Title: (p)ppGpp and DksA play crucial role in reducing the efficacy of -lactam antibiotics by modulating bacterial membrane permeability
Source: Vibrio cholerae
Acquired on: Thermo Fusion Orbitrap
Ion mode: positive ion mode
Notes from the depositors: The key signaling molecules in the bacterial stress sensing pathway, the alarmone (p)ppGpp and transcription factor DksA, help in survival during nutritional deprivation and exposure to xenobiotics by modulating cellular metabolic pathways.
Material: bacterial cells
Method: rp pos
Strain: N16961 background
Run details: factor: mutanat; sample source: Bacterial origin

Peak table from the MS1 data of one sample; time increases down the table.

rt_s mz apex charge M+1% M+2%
430 412.240 2.3e4 - - -
430 165.091 1.3e4 - - -
430 580.247 1.2e4 - - -
430 225.182 1.1e4 - - -
430 507.303 9.0e3 - - -
430 743.430 5.0e3 - - -
430 216.129 4.6e3 - - -
430 145.122 3.8e3 - - -
432 751.378 3.4e4 - - -
432 609.312 3.2e4 - - -
432 372.219 2.0e4 - - -
432 644.361 1.7e4 - - -
432 751.879 1.3e4 - - -
432 205.086 1.2e4 - - -
432 432.516 6.5e3 - - -
432 516.303 6.1e3 - - -
432 394.347 5.1e3 - - -
432 475.277 5.1e3 - - -
432 165.139 3.9e3 - - -
432 131.070 3.6e3 - - -
433 382.195 3.2e4 - - -
433 428.761 2.8e4 2 54 -
433 583.305 2.0e4 3 65 -
433 167.107 1.5e4 - - -
433 289.274 1.4e4 - - -
433 395.566 1.3e4 - - -
433 185.081 9.0e3 - - -
433 128.107 6.3e3 - - -
433 365.106 3.9e3 - - -
435 415.254 3.7e4 - - -
435 508.240 2.7e4 - - -
435 235.094 7.2e3 - - -
435 244.094 6.4e3 - - -
435 149.133 5.6e3 - - -
435 129.054 3.8e3 - - -
437 279.170 3.2e4 - - -
437 431.250 1.8e4 - - -
437 571.956 1.5e4 - - -
437 473.297 9.0e3 - - -
437 357.250 8.9e3 - - -
437 253.253 3.9e3 - - -
439 419.245 2.9e4 - - -
439 472.349 1.4e4 - - -
439 413.276 9.3e3 - - -
439 628.364 9.3e3 - - -
439 572.291 7.4e3 - - -
439 298.082 6.0e3 - - -
439 146.081 5.0e3 - - -
439 158.963 4.2e3 - - -
441 380.182 2.1e4 - - -
441 590.268 1.9e4 - - -
441 587.340 1.8e4 - - -
441 108.081 4.3e3 - - -
441 281.248 4.1e3 - - -
441 222.113 3.5e3 - - -
442 552.293 1.6e4 - - -
442 629.982 1.4e4 - - -
442 91.039 8.4e3 - - -
442 215.143 5.7e3 - - -
444 359.229 1.8e4 - - -
444 393.242 1.6e4 - - -
444 129.091 1.6e4 - - -
444 141.091 1.3e4 - - -
444 478.146 8.9e3 - - -
444 185.081 8.5e3 - - -
444 552.950 8.2e3 - - -
444 630.316 6.8e3 - - -
444 128.071 6.4e3 - - -
444 137.030 5.3e3 - - -
444 393.298 4.6e3 - - -
444 169.047 3.9e3 - - -
446 832.393 1.9e4 - - -
446 165.091 1.3e4 - - -
446 131.118 5.2e3 - - -
446 335.881 4.9e3 - - -
446 81.053 4.2e3 - - -
448 217.107 3.8e4 - - -
448 465.287 2.2e4 - - -
448 185.081 7.5e3 - - -
448 171.101 6.4e3 - - -
448 131.070 4.9e3 - - -
448 111.044 4.6e3 - - -
448 76.039 3.5e3 - - -
449 565.321 3.4e4 3 80 -
449 459.280 3.1e4 - - -
449 653.327 6.2e3 - - -
449 225.196 5.0e3 - - -
451 302.207 2.3e4 - - -
451 615.637 1.7e4 - - -
451 628.982 1.4e4 - - -
451 445.266 1.2e4 - - -
451 279.170 1.0e4 - - -
451 213.073 9.9e3 - - -
451 113.019 7.5e3 - - -
451 307.191 6.3e3 - - -
451 206.067 4.2e3 - - -
451 165.127 3.9e3 - - -
453 373.245 2.7e4 - - -
453 334.726 1.5e4 - - -
453 460.757 1.4e4 - - -
453 667.722 9.0e3 2 63 -
453 123.081 7.8e3 - - -
453 431.286 6.2e3 - - -
453 179.143 5.5e3 - - -
453 548.273 5.3e3 - - -
453 145.050 4.5e3 - - -
453 93.070 4.5e3 - - -
453 471.281 4.4e3 - - -
455 169.086 7.0e3 - - -
455 313.214 6.4e3 - - -
455 191.068 5.3e3 - - -
455 222.113 4.6e3 - - -
455 153.007 3.3e3 - - -
456 162.991 3.3e4 - - -
456 401.276 2.0e4 - - -
456 526.593 8.6e3 - - -
456 185.081 8.3e3 - - -
456 151.075 5.3e3 - - -
456 127.039 3.9e3 - - -
458 127.035 3.5e4 - - -
458 141.014 1.5e4 - - -
460 182.190 3.8e4 - - -
460 444.245 2.2e4 3 77 -
460 153.091 1.4e4 - - -
460 628.010 1.1e4 - - -
460 207.159 4.7e3 - - -
462 983.346 4.0e4 - - -
462 284.056 3.5e4 - - -
462 499.579 2.1e4 3 65 -
462 513.319 1.3e4 3 72 -
462 385.241 9.0e3 - - -
462 214.090 5.9e3 - - -
462 113.035 3.9e3 - - -
464 165.091 1.2e4 - - -
464 758.754 1.2e4 3 103 -
464 225.185 5.3e3 - - -
464 223.884 4.2e3 - - -
465 346.234 2.6e4 - - -
465 427.292 1.4e4 - - -
465 148.976 1.3e4 - - -
465 385.492 6.6e3 - - -
465 229.180 6.2e3 - - -
465 86.060 6.0e3 - - -
465 279.272 5.0e3 - - -
465 151.975 5.0e3 - - -
465 139.050 4.4e3 - - -
465 365.106 3.8e3 - - -
467 569.314 4.0e4 - - -
467 564.359 3.5e4 - - -
467 547.333 3.3e4 - - -
467 472.277 2.6e4 - - -
467 155.030 2.4e4 - - -
467 183.063 2.0e4 - - -
467 530.318 1.4e4 - - -
467 445.302 1.1e4 - - -
467 205.085 1.0e4 - - -
467 203.128 8.8e3 - - -
467 430.603 7.0e3 - - -
469 408.213 2.6e4 - - -
469 974.466 1.6e4 - - -
469 74.060 1.3e4 - - -
469 109.076 8.2e3 - - -
469 250.903 8.1e3 - - -
469 116.017 5.9e3 - - -
469 100.112 5.7e3 - - -
469 128.107 5.1e3 - - -
469 201.112 5.0e3 - - -
469 195.123 5.0e3 - - -
469 197.190 4.8e3 - - -
469 179.105 4.7e3 - - -
471 374.229 3.8e4 - - -
471 814.916 2.6e4 2 95 -
471 473.297 1.9e4 - - -
471 177.112 1.8e4 - - -
471 218.028 1.0e4 - - -
471 401.276 9.1e3 - - -
471 192.944 8.4e3 - - -
471 308.862 5.9e3 - - -
471 498.329 5.8e3 - - -
471 149.133 4.7e3 - - -
471 165.925 4.5e3 - - -
472 148.976 1.5e4 - - -
472 123.003 9.3e3 - - -
472 131.107 7.7e3 - - -
472 277.922 7.4e3 - - -
472 433.245 5.9e3 - - -
474 674.859 3.2e4 - - -
474 600.846 3.1e4 - - -
474 376.223 1.6e4 - - -
474 193.084 1.2e4 - - -
474 195.063 9.7e3 - - -
474 70.981 6.9e3 - - -
474 122.009 6.8e3 - - -
474 155.070 6.2e3 - - -
474 244.886 4.1e3 - - -
476 520.620 2.9e4 3 110 -
476 491.610 2.0e4 - - -
476 659.725 1.8e4 2 57 -
476 737.413 1.1e4 - - -
476 205.047 9.4e3 - - -
